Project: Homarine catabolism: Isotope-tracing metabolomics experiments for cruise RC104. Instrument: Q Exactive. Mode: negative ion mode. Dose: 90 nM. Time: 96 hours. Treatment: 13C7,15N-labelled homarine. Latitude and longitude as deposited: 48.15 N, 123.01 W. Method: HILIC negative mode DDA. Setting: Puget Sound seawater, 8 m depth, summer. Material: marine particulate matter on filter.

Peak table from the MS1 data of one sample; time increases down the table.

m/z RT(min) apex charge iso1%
99.9244 10.82 1.7e4 - -
327.4853 10.84 2.8e4 - -
595.4972 10.84 2.4e4 - -
201.0760 10.84 2.1e4 - -
594.4976 10.84 1.9e4 - -
250.9760 10.86 7.2e4 - -
128.0340 10.86 6.3e4 - -
132.0290 10.86 2.1e4 - -
142.0498 10.86 1.9e4 - -
276.4789 10.86 1.7e4 - -
82.9706 10.86 1.5e4 - -
840.0022 10.86 1.4e4 - -
112.9843 10.88 7.8e4 - -
305.9764 10.88 3.1e4 - -
151.9794 10.88 2.4e4 - -
171.8309 10.88 2.3e4 - -
461.9903 10.88 2.3e4 - -
70.9409 10.88 2.0e4 - -
61.9838 10.90 6.0e4 - -
128.9979 10.90 3.5e4 - -
131.0352 10.90 2.6e4 - -
157.0502 10.90 2.5e4 - -
136.0504 10.90 1.9e4 - -
147.0287 10.90 1.7e4 - -
61.9782 10.92 2.3e4 - -
70.9484 10.92 2.0e4 - -
408.9869 10.92 1.4e4 - -
105.0180 10.95 6.9e4 - -
112.9979 10.95 3.7e4 - -
203.0917 10.95 2.2e4 - -
436.4865 10.95 2.0e4 - -
543.4924 10.95 1.6e4 - -
252.9413 10.95 1.4e4 - -
96.9624 10.97 8.4e4 - -
136.8620 10.97 5.2e4 - -
344.0398 10.97 1.8e4 - -
72.9379 10.97 1.8e4 - -
172.0717 10.97 1.6e4 - -
165.0395 10.97 1.5e4 - -
63.9912 10.99 8.6e4 - -
62.0126 10.99 2.5e4 - -
61.9613 10.99 2.3e4 - -
164.0377 10.99 1.8e4 - -
61.0167 11.01 7.7e4 - -
184.0065 11.01 6.9e4 - -
251.0517 11.01 1.7e4 - -
96.0077 11.01 1.7e4 - -
61.9793 11.01 1.5e4 - -
157.0608 11.03 2.6e4 - -
200.9997 11.03 1.5e4 - -
110.9332 11.04 4.1e4 - -
96.9858 11.04 3.4e4 - -
138.8590 11.04 1.4e4 - -
340.9626 11.06 6.6e4 - -
61.9839 11.06 6.2e4 - -
96.7222 11.06 3.2e4 - -
287.1095 11.06 1.9e4 - -
156.0211 11.06 1.6e4 - -
236.1134 11.08 8.9e4 - -
108.9006 11.10 5.7e4 - -
215.9932 11.10 2.0e4 - -
97.0191 11.10 1.6e4 - -
277.0926 11.10 1.5e4 - -
107.0350 11.13 6.8e4 - -
157.0096 11.13 3.9e4 - -
109.0394 11.13 3.5e4 - -
122.0347 11.13 2.7e4 - -
130.0399 11.13 2.6e4 - -
170.9126 11.13 2.5e4 - -
195.0502 11.13 1.9e4 - -
134.0348 11.13 1.7e4 - -
137.0338 11.13 1.4e4 - -
288.1031 11.15 6.1e4 - -
96.9856 11.15 3.4e4 - -
273.1202 11.15 2.8e4 - -
79.9560 11.15 2.6e4 - -
155.0139 11.15 2.3e4 - -
99.0074 11.15 2.2e4 - -
148.0505 11.15 2.1e4 - -
248.9729 11.15 1.4e4 - -
92.0240 11.17 3.9e4 - -
136.0504 11.17 2.0e4 - -
95.0238 11.17 1.3e4 - -
116.0026 11.18 1.0e5 - -
128.0338 11.18 5.4e4 - -
171.8309 11.18 3.0e4 - -
186.8817 11.18 2.9e4 - -
174.8278 11.18 1.6e4 - -
96.9622 11.20 1.0e5 - -
102.0183 11.20 4.3e4 - -
304.9861 11.20 2.2e4 - -
293.1757 11.20 1.5e4 - -
95.9564 11.20 1.4e4 - -
338.9654 11.23 8.9e4 1 12
61.0166 11.23 7.2e4 - -
302.9889 11.23 4.1e4 - -
398.9085 11.23 3.8e4 - -
96.7222 11.23 2.9e4 - -
166.8350 11.23 2.1e4 - -
396.9114 11.23 1.7e4 - -
